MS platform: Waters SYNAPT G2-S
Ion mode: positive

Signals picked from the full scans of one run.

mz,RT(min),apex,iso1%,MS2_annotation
792.561,1.47,6.6e4,-,
748.536,1.47,6.4e4,37,
769.466,1.47,6.2e4,40,
433.254,1.47,2.0e4,-,
165.048,1.47,1.2e4,-,
791.556,1.53,7.2e4,77,
780.507,1.53,3.1e4,-,
782.565,1.68,4.5e6,46,
780.550,1.68,1.3e6,46,
844.521,1.68,2.8e5,-,
820.523,1.68,1.4e5,45,
778.534,1.68,9.0e4,48,
812.607,1.68,7.7e4,32,
818.506,1.68,3.4e4,47,
818.565,1.68,2.3e4,-,
842.503,1.68,2.3e4,43,
823.536,1.68,2.0e4,-,
840.619,1.68,1.2e4,-,
784.579,1.74,1.8e6,40,
786.594,1.74,6.1e5,-,
732.550,1.74,1.5e5,-,
766.533,1.74,9.6e4,-,
839.558,1.74,7.3e4,-,
846.541,1.74,5.2e4,43,
798.528,1.74,4.8e4,33,
623.500,1.74,3.7e4,45,
823.558,1.74,3.6e4,-,
841.571,1.74,2.0e4,-,
799.557,1.74,1.8e4,-,
125.000,1.74,1.6e4,-,
836.535,1.74,1.4e4,-,
649.515,1.74,1.3e4,-,
816.618,1.74,1.2e4,42,
802.475,1.74,5.8e3,-,
496.338,1.83,3.8e6,-,LPC 16:0; C24H50NO7P [M+H]+
184.073,1.83,5.1e5,5,
478.326,1.83,9.5e4,-,
385.272,1.83,6.0e4,29,
594.373,1.83,5.5e4,-,
518.320,1.83,5.0e4,-,
625.515,1.83,5.0e4,-,
133.086,1.83,4.5e4,-,
784.486,1.83,4.0e4,-,
627.530,1.83,4.0e4,-,
599.501,1.83,3.8e4,-,
177.112,1.83,2.8e4,-,
337.273,1.83,2.5e4,-,
806.419,1.83,2.5e4,-,
601.515,1.83,2.2e4,-,
339.288,1.83,2.2e4,-,
830.511,1.83,1.9e4,-,
812.499,1.83,8.2e3,-,
305.156,1.89,2.0e4,-,
283.174,1.89,1.4e4,-,
277.104,1.97,3.1e4,-,
261.130,1.97,1.7e4,-,
574.218,2.03,3.5e3,-,
536.261,2.03,3.3e3,-,
195.121,2.03,2.3e3,-,
535.324,2.03,2.0e3,-,
153.066,2.09,1.8e4,10,
552.236,2.09,8.1e3,36,
154.050,2.09,6.8e3,-,
136.039,2.18,3.7e4,8,
721.502,2.18,2.5e3,-,
822.562,2.18,2.0e3,-,
688.194,2.18,1.9e3,-,
800.244,2.24,5.4e3,82,
194.154,2.24,4.2e3,-,
168.066,2.24,1.9e3,-,
175.048,2.24,1.9e3,-,
822.540,2.32,4.3e3,-,
798.544,2.38,3.6e3,46,
816.572,2.38,2.4e3,-,
802.528,2.38,2.2e3,-,
799.244,2.46,6.6e3,-,
822.521,2.46,2.4e3,-,
622.403,2.52,2.0e3,-,
448.341,2.58,2.6e3,-,
676.414,2.58,2.3e3,-,
426.355,2.58,2.2e3,-,
580.358,2.66,6.5e3,35,
319.114,2.66,4.8e3,21,
594.373,2.66,4.4e3,30,
424.340,2.66,2.8e3,-,
353.247,2.66,2.0e3,-,
464.279,2.72,3.1e4,26,
154.098,2.72,6.1e3,-,
500.296,2.72,5.4e3,-,
636.384,2.72,2.2e3,-,
483.291,2.72,2.1e3,-,
590.192,2.80,5.9e3,28,
150.055,2.80,2.9e3,-,
167.084,2.80,2.7e3,-,
780.146,2.80,2.4e3,-,
130.086,2.80,2.3e3,-,
592.207,2.86,3.5e4,27,
576.209,2.86,2.5e3,-,
538.254,2.86,2.1e3,-,
582.292,2.95,8.0e3,29,
606.292,2.95,7.7e3,32,
590.318,2.95,2.7e3,34,
169.133,3.01,4.7e3,-,
568.337,3.07,4.5e4,35,LPC 22:6; C30H50NO7P [M+H]+
558.293,3.07,1.2e4,-,
566.319,3.07,2.6e3,-,
137.046,3.07,2.3e3,-,
544.336,3.15,4.4e4,29,C28H50NO7P [M+H]+
546.350,3.15,1.2e4,30,
779.146,3.15,3.1e3,-,
542.320,3.21,9.3e3,34,
526.290,3.21,9.3e3,-,
560.307,3.21,6.9e3,27,
385.272,3.21,5.1e3,-,
226.180,3.21,4.4e3,-,
705.128,3.21,2.9e3,63,
520.337,3.29,1.1e5,27,LPC 18:2; C26H50NO7P [M+H]+
524.368,3.29,8.3e4,24,LPC 18:0; C26H54NO7P [M+H]+
522.352,3.29,6.8e4,25,
184.073,3.29,2.9e4,-,
562.323,3.29,8.0e3,35,
510.352,3.29,3.6e3,31,
559.297,3.29,3.3e3,-,
536.241,3.29,2.8e3,-,
209.154,3.29,2.8e3,-,
502.326,3.29,2.4e3,38,
518.288,3.29,2.3e3,-,
781.145,3.29,2.2e3,-,
540.245,3.29,1.9e3,-,
502.290,3.35,9.1e3,32,
197.132,3.35,2.2e3,-,
528.302,3.35,2.0e3,-,
496.337,3.43,4.2e5,25,LPC 16:0; C24H50NO7P [M+H]+
480.276,3.43,2.2e5,27,
534.293,3.43,2.8e4,31,
518.318,3.43,1.6e4,31,
478.327,3.43,8.5e3,27,
497.302,3.43,7.2e3,-,
104.107,3.43,5.4e3,-,
223.148,3.43,3.6e3,21,
165.070,3.43,3.4e3,-,
527.293,3.43,2.9e3,-,
159.117,3.43,2.3e3,-,
501.284,3.43,2.2e3,-,
836.232,3.43,2.0e3,-,
337.273,3.43,1.9e3,-,
130.123,3.49,3.2e4,8,
514.281,3.49,2.5e4,34,
494.322,3.49,1.3e4,26,
500.287,3.49,9.7e3,-,
128.062,3.49,3.6e3,-,
207.116,3.49,2.2e3,-,
317.225,3.49,2.1e3,-,
235.148,3.49,1.9e3,-,
128.107,3.55,1.2e4,-,
146.118,3.55,1.1e4,-,
112.113,3.55,6.3e3,-,
110.097,3.55,2.1e3,-,
414.320,3.55,1.9e3,-,
482.322,3.63,6.3e3,27,
483.279,3.63,3.8e3,-,
482.357,3.63,2.5e3,33,
520.268,3.63,2.4e3,34,
550.626,3.63,1.9e3,41,
480.307,3.69,5.1e3,28,
627.530,3.69,4.7e3,37,
257.113,3.69,2.2e3,-,
478.290,3.69,2.0e3,31,
625.515,3.78,3.5e3,55,
268.103,3.84,6.6e4,12,
136.062,3.84,4.9e4,7,C5H6N5+
454.291,3.84,7.1e3,27,
629.355,3.84,5.7e3,29,
599.499,3.84,3.3e3,40,
436.280,3.84,2.6e3,-,
313.272,3.84,2.1e3,-,
114.067,3.92,4.2e4,6,
142.086,3.92,5.2e3,-,
601.515,3.92,2.2e3,41,
220.133,3.92,2.1e3,-,
302.195,3.98,5.4e3,21,
575.500,4.04,2.4e3,39,
820.303,4.04,2.0e3,50,
836.240,4.04,2.0e3,-,
146.118,4.12,6.3e3,-,
576.233,4.18,1.7e4,36,
166.073,4.18,9.3e3,-,
116.107,4.18,9.0e3,8,
254.117,4.18,3.0e3,-,
429.239,4.18,2.4e3,-,
186.112,4.18,2.1e3,-,
462.265,4.26,3.2e5,25,
516.296,4.26,1.1e5,29,C26H46NO7S+
533.323,4.26,7.5e4,30,
554.252,4.26,5.9e4,27,C27H33FN7O5+
337.251,4.26,3.9e4,23,C24H33O+
538.278,4.26,2.0e4,33,
319.241,4.26,1.9e4,22,
227.143,4.26,6.1e3,17,
560.260,4.26,4.4e3,30,
